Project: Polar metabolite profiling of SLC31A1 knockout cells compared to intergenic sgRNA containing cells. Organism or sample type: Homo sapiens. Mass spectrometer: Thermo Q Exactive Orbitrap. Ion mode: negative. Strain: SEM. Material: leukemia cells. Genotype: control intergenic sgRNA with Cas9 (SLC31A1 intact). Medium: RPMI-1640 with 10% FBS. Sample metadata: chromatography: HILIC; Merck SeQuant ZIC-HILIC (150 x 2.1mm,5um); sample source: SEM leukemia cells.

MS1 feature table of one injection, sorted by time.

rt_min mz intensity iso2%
1.51 394.271 9.8e4 -
1.51 675.283 9.1e4 -
1.51 721.505 8.9e4 -
1.53 883.540 9.3e5 -
1.53 863.572 9.1e5 13
1.53 534.302 7.6e5 -
1.53 748.533 7.5e5 -
1.53 861.556 5.7e5 -
1.53 775.554 4.9e5 -
1.53 812.550 4.0e5 -
1.53 909.555 3.2e5 -
1.53 98.398 2.5e5 -
1.53 857.525 1.9e5 -
1.53 162.982 1.9e5 -
1.53 647.249 1.8e5 -
1.53 87.619 1.7e5 -
1.53 945.362 1.7e5 -
1.53 619.218 1.2e5 -
1.53 833.521 9.2e4 -
1.53 808.517 9.2e4 -
1.53 465.305 9.1e4 -
1.55 626.274 1.4e6 5
1.55 434.309 8.2e5 -
1.55 764.529 7.3e5 -
1.55 760.519 4.4e5 -
1.55 456.274 4.3e5 -
1.55 776.564 4.0e5 -
1.55 72.703 3.0e5 -
1.55 746.516 2.8e5 -
1.55 298.275 2.7e5 -
1.55 284.296 2.6e5 -
1.55 296.260 2.2e5 -
1.55 406.278 2.1e5 -
1.55 668.284 1.9e5 -
1.55 254.249 1.9e5 -
1.55 310.275 1.5e5 -
1.55 506.271 1.5e5 -
1.55 516.288 1.4e5 -
1.55 740.527 1.2e5 -
1.55 112.985 1.2e5 -
1.55 746.565 1.0e5 -
1.55 72.702 8.7e4 -
1.57 766.546 1.4e6 -
1.57 328.286 1.1e6 -
1.57 282.280 8.6e5 -
1.57 300.291 3.3e5 -
1.57 326.270 2.6e5 -
1.57 393.769 2.6e5 -
1.57 300.255 2.3e5 -
1.57 723.520 2.2e5 -
1.57 536.504 2.0e5 -
1.57 342.265 1.8e5 -
1.57 720.501 1.7e5 -
1.57 169.008 1.5e5 -
1.57 187.098 1.1e5 -
1.57 688.271 1.1e5 -
1.57 881.525 9.8e4 -
1.57 717.301 9.6e4 -
1.57 94.068 9.0e4 -
1.59 868.577 6.8e5 -
1.59 697.295 5.8e5 -
1.59 751.554 4.7e5 -
1.59 165.041 4.3e5 -
1.59 381.247 3.6e5 -
1.59 223.028 2.5e5 -
1.59 395.263 2.0e5 -
1.59 769.563 1.6e5 -
1.59 670.299 1.4e5 -
1.59 344.281 1.3e5 -
1.59 717.530 1.2e5 -
1.59 590.287 1.1e5 -
1.59 646.616 1.1e5 -
1.61 473.283 5.6e5 -
1.61 866.561 4.6e5 -
1.61 239.060 2.6e5 -
1.61 353.216 2.3e5 -
1.61 698.562 2.1e5 -
1.61 778.573 2.0e5 -
1.61 762.514 1.8e5 -
1.61 856.614 1.4e5 -
1.61 488.257 1.2e5 -
1.61 855.602 1.1e5 -
1.61 898.621 1.1e5 -
1.61 409.278 9.8e4 -
1.61 669.287 9.0e4 -
1.61 123.902 8.6e4 -
1.63 870.592 9.0e5 -
1.63 894.591 5.7e5 -
1.63 722.517 5.6e5 -
1.63 842.562 4.9e5 -
1.63 872.606 3.7e5 -
1.63 367.231 3.2e5 -
1.63 804.580 1.1e5 -
1.65 818.560 1.0e6 -
1.65 750.550 9.7e5 -
1.65 265.148 8.6e5 -
1.65 767.549 7.2e5 -
1.65 686.425 6.7e5 -
1.65 774.550 6.7e5 -
1.65 106.041 5.3e5 -
1.65 700.441 3.6e5 -
1.65 834.590 2.2e5 -
1.65 226.181 2.1e5 -
1.66 798.253 1.2e6 -
1.66 744.558 1.0e6 -
1.66 183.011 1.0e6 -
1.66 323.169 9.5e5 -
1.66 742.542 8.0e5 -
1.66 298.943 6.2e5 -
1.66 318.980 4.7e5 -
1.66 80.131 2.1e5 -
1.68 268.983 1.0e6 -
1.68 716.526 3.9e5 -
1.68 860.616 3.8e5 -
1.70 447.135 1.4e6 -
1.70 763.566 1.1e6 -
1.70 151.980 9.9e5 -
1.70 279.233 4.8e5 -
1.70 871.596 4.5e5 -
1.70 269.248 4.4e5 -
1.70 297.243 2.8e5 -
1.70 218.986 2.7e5 -
1.70 195.012 2.4e5 -
1.72 305.019 1.1e6 -
1.72 379.209 7.6e5 -
1.72 334.001 6.9e5 -
1.72 210.041 6.8e5 -
1.72 423.234 5.6e5 -
1.72 257.990 5.4e5 -
1.72 108.003 4.8e5 -
1.72 528.272 4.1e5 -
1.72 689.156 3.5e5 -
1.72 138.986 2.9e5 -
1.74 337.012 1.2e6 -
1.74 295.138 1.0e6 -
1.74 391.024 9.9e5 -
1.74 815.032 8.9e5 -
1.74 94.753 8.6e5 -
1.74 94.226 8.5e5 -
1.74 878.978 7.7e5 -
1.74 283.137 7.6e5 -
1.74 135.986 7.5e5 -
1.74 363.978 7.5e5 -
1.74 150.014 6.4e5 -
1.74 225.010 6.3e5 -
1.74 341.060 5.9e5 -
1.74 316.011 5.6e5 -
1.74 248.582 5.6e5 -
1.74 182.028 5.6e5 -
1.74 81.689 5.3e5 -
1.74 305.976 5.2e5 -
1.74 388.061 5.1e5 -
1.74 522.921 4.9e5 -
1.74 164.018 4.8e5 -
1.74 327.164 4.0e5 -
1.74 80.131 4.0e5 -
1.74 289.024 4.0e5 -
1.74 325.148 3.8e5 -
1.74 205.160 3.7e5 -
1.74 337.185 3.3e5 -
1.74 154.963 3.3e5 -
1.74 94.335 3.1e5 -
1.74 83.246 2.8e5 -
1.74 229.986 2.6e5 -
1.74 373.991 2.6e5 -
1.74 313.149 2.1e5 -
1.76 290.990 1.1e6 -
1.76 179.017 1.1e6 -
1.76 299.202 1.0e6 -
1.76 151.981 9.8e5 -
1.76 763.208 9.5e5 -
1.76 185.969 9.2e5 -
1.76 485.992 7.9e5 -
1.76 94.113 7.7e5 -
1.76 422.766 7.5e5 -
1.76 105.751 7.3e5 -
1.76 339.254 5.6e5 -
1.76 230.994 5.0e5 -
1.76 110.991 4.7e5 -
1.76 94.336 3.5e5 -
1.76 241.217 3.5e5 -
1.76 81.688 2.9e5 -
1.76 341.180 2.8e5 -
1.76 733.159 2.7e5 -
1.76 229.959 2.7e5 -
1.78 226.007 9.4e5 -
1.78 122.991 6.7e5 -
1.78 382.998 6.2e5 -
1.78 289.980 5.8e5 -
1.78 168.989 5.5e5 -
1.78 764.569 5.4e5 -
1.78 288.016 4.9e5 -
1.78 379.046 4.4e5 -
1.78 278.983 4.1e5 -
1.78 233.155 4.0e5 -
1.78 226.109 3.8e5 -
1.78 120.999 3.7e5 -
1.78 214.000 3.5e5 -
1.78 124.994 2.6e5 -
1.78 94.995 2.6e5 -
1.80 393.022 1.4e6 -
1.80 832.988 9.6e5 -
1.80 227.202 7.7e5 -
1.80 199.170 7.0e5 -
1.80 301.217 5.9e5 -
1.80 426.987 5.3e5 -
1.80 844.578 4.5e5 -
1.82 313.182 5.5e5 -
1.82 486.940 4.1e5 -
1.82 335.222 3.3e5 -
1.82 153.947 2.9e5 -
1.84 212.002 1.3e6 -
1.84 309.171 1.1e6 -
1.84 357.135 2.5e5 -
1.84 484.305 2.5e5 -
1.84 313.239 2.4e5 -
1.84 325.195 2.0e5 -
1.86 503.973 7.9e5 -
1.86 269.139 6.3e5 -
1.86 402.021 3.4e5 -
1.86 91.178 1.8e5 -
1.87 258.007 1.2e6 -
1.87 551.956 9.3e5 -
1.87 350.985 8.9e5 -
1.87 135.030 6.0e5 -
1.87 352.981 5.1e5 -
1.87 682.015 4.8e5 -
1.87 850.615 2.7e5 -
1.87 209.155 2.6e5 -
1.87 317.212 2.6e5 -
1.87 251.483 2.5e5 -
1.87 257.981 2.1e5 -
1.87 181.992 2.0e5 -
1.87 806.596 1.9e5 -
1.87 354.102 1.9e5 -
1.87 319.228 1.6e5 -
1.87 795.562 1.5e5 -
1.87 585.929 1.1e5 -
1.89 639.901 1.2e6 -
1.89 349.978 8.6e5 -
1.89 332.975 5.2e5 -
1.89 185.155 3.7e5 -
1.89 338.107 1.9e5 -
1.89 334.971 1.8e5 -
1.89 626.273 1.6e5 -
1.89 252.481 1.5e5 -
1.89 835.537 1.2e5 -
1.89 169.123 9.9e4 -
1.91 165.041 7.4e5 -
1.91 505.969 3.2e5 -
1.91 498.289 2.7e5 -
1.91 728.563 1.7e5 -
1.91 181.054 1.7e5 -
1.91 253.144 1.4e5 -
1.91 312.291 1.4e5 -
1.91 153.092 1.2e5 -
1.91 162.982 1.0e5 -
1.91 861.619 1.0e5 -
1.91 505.186 1.0e5 -
1.91 227.997 1.0e5 -
1.93 515.991 3.5e5 -
1.93 376.973 3.4e5 -
1.93 262.064 2.5e5 -
1.93 172.142 1.9e5 -
1.93 253.181 1.7e5 -
1.93 240.007 1.2e5 -
1.93 347.187 1.2e5 -
1.93 165.092 1.1e5 -
1.93 797.138 9.4e4 -
1.93 154.087 8.9e4 -
1.95 315.197 9.2e5 -
1.95 354.962 8.6e5 -
1.95 197.049 2.8e5 -
1.95 386.934 1.7e5 -
1.95 329.140 1.6e5 -
1.95 765.533 1.6e5 -
1.95 270.207 1.4e5 -
1.95 883.540 1.3e5 -
1.95 351.218 1.2e5 -
1.95 873.677 1.2e5 -
1.97 332.984 4.2e5 -
1.97 778.971 2.3e5 -
1.97 177.092 1.8e5 -
1.97 126.012 1.7e5 -
1.97 327.218 1.6e5 -
1.97 301.011 1.5e5 -
1.97 155.108 1.1e5 -
1.99 289.102 1.2e6 -
1.99 373.129 1.1e6 -
1.99 333.207 3.4e5 -
1.99 167.038 2.9e5 -
1.99 757.101 2.8e5 -
1.99 303.948 2.4e5 -
1.99 96.977 1.9e5 -
1.99 471.069 1.7e5 -
1.99 395.020 1.6e5 -
2.01 591.944 1.2e6 13
2.01 279.044 7.4e5 -
2.01 575.949 6.5e5 -
2.01 356.959 3.7e5 -
2.01 329.176 3.6e5 -
2.01 329.233 3.3e5 -
2.01 747.041 1.8e5 -
2.01 199.982 1.3e5 -
2.01 168.022 1.3e5 -
2.01 499.291 1.1e5 -
2.01 485.084 1.1e5 -
2.01 775.554 1.1e5 -
2.01 242.052 1.1e5 -
2.03 344.027 4.7e5 -
2.03 282.021 3.7e5 -
2.03 361.166 2.8e5 -
2.03 318.968 2.6e5 -
2.03 323.035 2.4e5 -
2.03 141.092 1.3e5 -
2.03 362.957 1.2e5 -
2.03 571.220 1.1e5 -
2.05 182.038 5.4e5 -
2.05 148.052 2.3e5 -
2.05 185.118 1.5e5 -
2.05 238.128 1.4e5 -
2.07 214.018 3.6e5 -
2.07 184.035 1.8e5 -
2.07 463.064 1.5e5 -
2.07 118.041 1.2e5 -
2.07 181.123 1.0e5 -
2.07 472.979 1.0e5 -
2.07 263.023 8.6e4 -
2.09 346.050 1.5e5 -
2.09 209.009 1.5e5 -
2.09 349.991 1.4e5 -
2.09 170.986 1.0e5 -
2.10 197.996 1.1e6 -
2.10 154.006 4.0e5 -
2.10 199.994 3.6e5 -
2.10 596.962 3.2e5 -
2.10 448.307 2.4e5 -
2.10 224.039 2.1e5 -
2.10 194.906 2.0e5 -
2.10 136.040 1.5e5 -
2.10 156.004 1.4e5 -
2.10 465.019 1.4e5 -
2.10 198.954 1.3e5 -
2.10 489.025 1.2e5 -
2.10 817.989 1.1e5 -
2.10 337.021 9.7e4 -
2.12 393.981 1.1e6 -
2.12 250.054 6.6e5 -
2.12 106.041 4.3e5 -
2.12 109.041 3.7e5 -
2.12 116.928 3.3e5 -
2.12 107.036 2.9e5 -
2.12 132.057 2.5e5 -
2.12 289.932 2.2e5 -
2.12 881.063 2.2e5 -
2.12 136.052 1.8e5 -
2.12 83.025 1.8e5 -
2.12 213.023 1.7e5 -
2.12 134.036 1.6e5 -
2.12 163.062 1.6e5 -
2.12 177.056 1.6e5 -
2.12 133.052 1.5e5 -
2.12 343.213 1.3e5 -
2.12 275.165 1.3e5 -
2.12 91.030 1.1e5 -
2.12 242.022 1.0e5 -
2.12 123.056 9.8e4 -
2.12 268.028 9.3e4 -
2.14 413.064 4.9e5 -
2.14 121.052 3.5e5 -
2.14 335.041 3.3e5 -
2.14 375.145 3.0e5 -
2.14 122.036 2.2e5 -
2.14 184.017 2.0e5 -
2.14 736.062 1.9e5 -
2.14 322.073 1.6e5 -
2.14 187.007 1.6e5 -
2.14 172.958 1.4e5 -
2.14 120.057 1.1e5 -
2.14 157.052 9.9e4 -
2.14 147.068 9.2e4 -
2.14 85.029 9.2e4 -
2.14 778.573 8.8e4 -
2.16 208.007 6.4e5 -
2.16 312.055 5.5e5 -
2.16 517.989 2.9e5 34
2.16 178.010 2.5e5 -
2.16 195.030 2.0e5 -
2.16 197.009 1.7e5 -
2.16 201.113 1.6e5 -
2.16 521.993 1.5e5 -
2.16 369.073 1.2e5 -
2.16 159.103 1.1e5 -
2.16 523.990 1.0e5 -
2.18 228.160 4.9e5 -
2.18 295.898 4.5e5 -
2.18 536.043 3.0e5 -
2.18 297.062 2.8e5 -
2.18 331.192 2.3e5 -
2.18 297.895 2.1e5 -
